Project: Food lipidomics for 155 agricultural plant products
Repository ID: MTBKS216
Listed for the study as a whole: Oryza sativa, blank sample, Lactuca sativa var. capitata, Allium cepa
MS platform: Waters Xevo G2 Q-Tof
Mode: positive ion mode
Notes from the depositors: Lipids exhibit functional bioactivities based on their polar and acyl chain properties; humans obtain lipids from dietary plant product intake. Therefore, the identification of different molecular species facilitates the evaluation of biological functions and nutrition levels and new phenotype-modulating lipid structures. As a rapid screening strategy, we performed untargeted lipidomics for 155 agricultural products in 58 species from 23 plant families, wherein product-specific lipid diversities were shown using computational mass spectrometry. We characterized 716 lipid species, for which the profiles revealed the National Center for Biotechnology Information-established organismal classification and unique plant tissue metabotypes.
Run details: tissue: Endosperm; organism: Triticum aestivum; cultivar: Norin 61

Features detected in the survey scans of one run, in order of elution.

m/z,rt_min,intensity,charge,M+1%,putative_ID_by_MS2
169.087,0.77,2.6e3,-,-,
227.128,0.88,3.6e3,-,-,
155.108,0.94,1.9e3,-,-,
337.235,0.95,2.9e3,-,-,
279.234,0.99,2.0e3,-,-,
228.197,1.00,2.1e3,-,-,
169.087,1.01,3.1e3,-,-,
315.254,1.02,3.6e3,-,-,
297.242,1.03,2.8e3,-,-,
149.932,1.07,2.0e3,-,-,
228.199,1.12,1.8e3,-,-,
170.129,1.14,1.9e3,-,-,
169.089,1.14,1.9e3,-,-,
147.933,1.16,2.1e3,-,-,
183.103,1.24,2.2e3,-,-,
316.285,1.27,5.5e3,-,-,
267.167,1.28,1.8e3,-,-,
211.134,1.29,2.2e3,-,-,
259.189,1.30,1.9e3,-,-,
279.160,1.31,1.2e4,1,19,
149.025,1.31,7.4e3,1,16,
259.192,1.32,2.0e3,-,-,
267.170,1.32,2.0e3,1,21,
205.087,1.34,4.6e3,1,18,
298.273,1.34,2.0e3,-,-,
211.132,1.36,2.0e3,-,-,
468.311,1.36,2.0e3,-,-,
269.247,1.39,1.9e3,-,-,
518.324,1.40,1.6e4,1,29,LPC 18:3; C26H48NO7P [M+H]+
300.290,1.44,5.6e3,1,25,
227.130,1.47,2.9e3,-,-,
279.232,1.49,3.6e3,-,-,
318.301,1.50,2.1e4,1,21,
295.228,1.54,3.3e3,-,-,
281.251,1.58,2.6e3,-,-,
281.246,1.58,3.8e3,1,25,
494.325,1.58,2.0e3,-,-,
188.959,1.60,1.8e3,-,-,
211.134,1.61,2.3e3,-,-,
482.324,1.64,3.2e3,1,24,
532.349,1.64,3.1e3,-,-,
537.304,1.64,2.4e3,1,19,
701.370,1.65,1.7e4,1,37,
717.340,1.65,3.0e3,1,34,
696.414,1.67,2.6e4,1,36,
520.339,1.69,4.6e5,1,30,LPC 18:2; C26H50NO7P [M+H]+
542.322,1.69,1.1e4,-,-,
302.306,1.73,1.2e4,1,21,
478.291,1.74,1.3e4,1,22,LPE 18:2; C23H44NO7P [M+H]+
322.273,1.83,4.4e3,-,-,
504.322,1.86,1.1e4,-,-,
672.417,1.88,4.8e3,1,35,
496.339,1.89,5.0e5,1,27,LPC 16:0; C24H50NO7P [M+H]+
518.323,1.89,1.1e4,1,30,C24H50NNaO7P+
534.293,1.89,3.1e3,-,-,
534.364,1.93,5.2e4,1,29,
355.284,1.93,1.6e4,-,-,
539.319,1.93,1.5e4,1,36,
555.294,1.93,5.1e3,-,-,
517.340,1.93,4.9e3,-,-,
263.237,1.93,2.0e3,-,-,
311.295,1.93,1.8e3,-,-,
454.296,1.96,5.2e3,-,-,
698.438,2.00,2.8e3,-,-,
703.382,2.01,2.6e3,-,-,
522.356,2.02,6.5e4,1,30,LPC 18:1; C26H52NO7P [M+H]+
353.268,2.03,5.3e3,1,19,
544.340,2.03,2.0e3,-,-,
183.103,2.03,1.9e3,-,-,
375.250,2.04,4.1e3,-,-,
370.296,2.04,3.8e3,1,38,
474.381,2.06,2.4e3,-,-,
324.289,2.13,9.1e4,1,27,C20H38NO2+
346.271,2.13,6.8e3,-,-,
336.326,2.14,5.8e3,1,32,
515.320,2.14,4.5e3,-,-,
227.128,2.14,2.8e3,-,-,
510.360,2.16,6.6e3,-,-,
228.196,2.16,2.7e3,-,-,
331.289,2.17,1.9e3,-,-,
566.381,2.18,4.7e5,1,32,
604.343,2.18,2.2e3,-,-,
383.315,2.20,3.3e3,-,-,
536.378,2.27,5.2e3,-,-,
541.336,2.27,4.1e3,1,40,
144.982,2.29,2.2e3,-,-,
393.236,2.32,3.7e3,1,42,
372.310,2.33,5.2e4,1,29,
355.284,2.33,4.4e4,1,23,
377.266,2.33,4.3e4,1,23,
263.236,2.33,1.8e4,1,21,
337.273,2.33,1.0e4,-,-,
393.240,2.33,7.3e3,1,21,
170.129,2.33,1.9e3,-,-,
245.228,2.36,2.4e3,-,-,
524.370,2.41,2.0e4,1,31,LPC 18:0; C26H54NO7P [M+H]+
256.264,2.43,1.4e4,1,23,
326.305,2.48,1.8e4,1,31,
550.386,2.49,3.5e3,1,25,
354.338,2.51,2.4e3,1,27,
348.312,2.55,2.5e3,-,-,
282.278,2.56,2.3e4,-,-,
353.265,2.56,1.4e4,1,22,
331.283,2.56,8.2e3,1,10,
313.272,2.56,2.5e3,1,26,
313.276,2.58,2.1e3,-,-,
379.281,2.68,9.0e3,1,23,
357.300,2.68,7.3e3,-,-,
374.327,2.69,3.8e3,-,-,
298.273,2.75,4.2e3,1,23,
147.931,2.75,3.1e3,-,-,
149.931,2.76,3.2e3,-,-,
188.959,2.76,1.9e3,-,-,
190.957,2.76,2.1e3,-,-,
229.197,2.76,1.9e3,-,-,
173.134,2.77,2.0e3,-,-,
228.196,2.78,1.3e4,-,-,
444.381,2.78,2.0e3,1,40,
384.346,2.83,2.1e3,-,-,
425.303,2.91,1.7e4,1,33,
170.129,2.91,2.4e3,-,-,
228.196,2.92,6.3e3,-,-,
244.190,2.92,2.1e3,-,-,
284.294,2.95,3.7e4,1,18,
310.311,3.02,5.9e3,-,-,
381.298,3.05,1.9e3,-,-,
441.369,3.06,1.9e3,-,-,
227.128,3.06,2.9e3,-,-,
337.330,3.14,2.0e3,-,-,
974.638,3.17,2.6e3,-,-,
429.239,3.20,4.0e3,-,-,
261.150,3.20,2.7e3,-,-,
415.356,3.20,2.3e3,-,-,
279.158,3.21,7.8e3,1,20,
449.337,3.21,3.5e3,-,-,
423.325,3.21,2.7e3,-,-,
372.316,3.21,2.1e3,-,-,
391.283,3.22,1.3e5,1,28,
149.024,3.22,1.0e4,-,-,
413.266,3.22,8.3e3,1,30,
798.579,3.22,6.0e3,1,54,
167.034,3.22,4.1e3,-,-,
436.340,3.22,2.5e3,-,-,
803.543,3.22,2.2e3,-,-,
450.347,3.22,2.0e3,-,-,
422.325,3.23,2.2e3,-,-,
371.315,3.26,8.9e3,1,24,
427.356,3.26,3.3e3,-,-,
597.410,3.27,4.7e3,1,40,
592.455,3.27,4.4e3,1,39,
169.086,3.27,2.0e3,-,-,
227.127,3.28,2.0e3,-,-,
170.127,3.30,2.0e3,-,-,
393.284,3.33,1.9e3,-,-,
774.566,3.34,5.2e3,1,49,
469.426,3.34,4.0e3,-,-,
487.435,3.34,4.0e3,1,25,
429.370,3.35,7.1e3,1,26,
580.457,3.37,1.2e4,1,41,
585.412,3.37,8.9e3,1,34,
383.365,3.37,4.4e3,-,-,
1147.834,3.37,2.0e3,-,-,
817.539,3.40,3.7e3,1,35,
812.583,3.40,3.1e3,-,-,
147.931,3.41,2.1e3,-,-,
369.383,3.43,4.4e3,-,-,
338.341,3.45,3.8e5,1,25,
739.508,3.47,6.5e3,-,-,
582.466,3.47,2.3e3,-,-,
594.470,3.51,3.8e4,-,-,C35H64NO6+
599.427,3.51,8.9e3,-,-,
279.161,3.51,2.8e3,-,-,
419.315,3.54,3.7e4,1,31,C26H43O4+
668.544,3.54,7.4e3,-,-,
410.317,3.57,3.6e4,-,-,
649.470,3.57,3.5e3,-,-,
714.505,3.59,4.6e3,1,50,
762.501,3.61,1.2e4,1,34,
399.346,3.61,8.9e3,-,-,
596.490,3.61,5.3e3,-,-,
416.373,3.61,1.9e3,-,-,
740.519,3.64,1.6e5,1,46,
757.545,3.64,1.7e4,1,47,
722.509,3.64,6.1e3,1,35,
779.536,3.64,5.4e3,-,-,
169.090,3.67,2.0e3,-,-,
644.544,3.69,2.6e3,1,32,
488.394,3.69,2.4e3,-,-,
400.355,3.69,1.8e3,-,-,
788.539,3.72,6.1e3,1,49,
771.516,3.72,3.6e3,-,-,
424.333,3.74,5.4e3,-,-,
228.198,3.74,1.9e3,-,-,
698.514,3.75,4.1e3,-,-,
754.477,3.75,2.3e3,-,-,
716.521,3.77,1.0e5,1,44,
726.505,3.77,2.0e4,1,48,
733.548,3.77,6.6e3,1,32,
739.503,3.77,4.4e3,-,-,
780.551,3.83,2.4e5,1,51,PC 36:5; C44H78NO8P [M+H]+
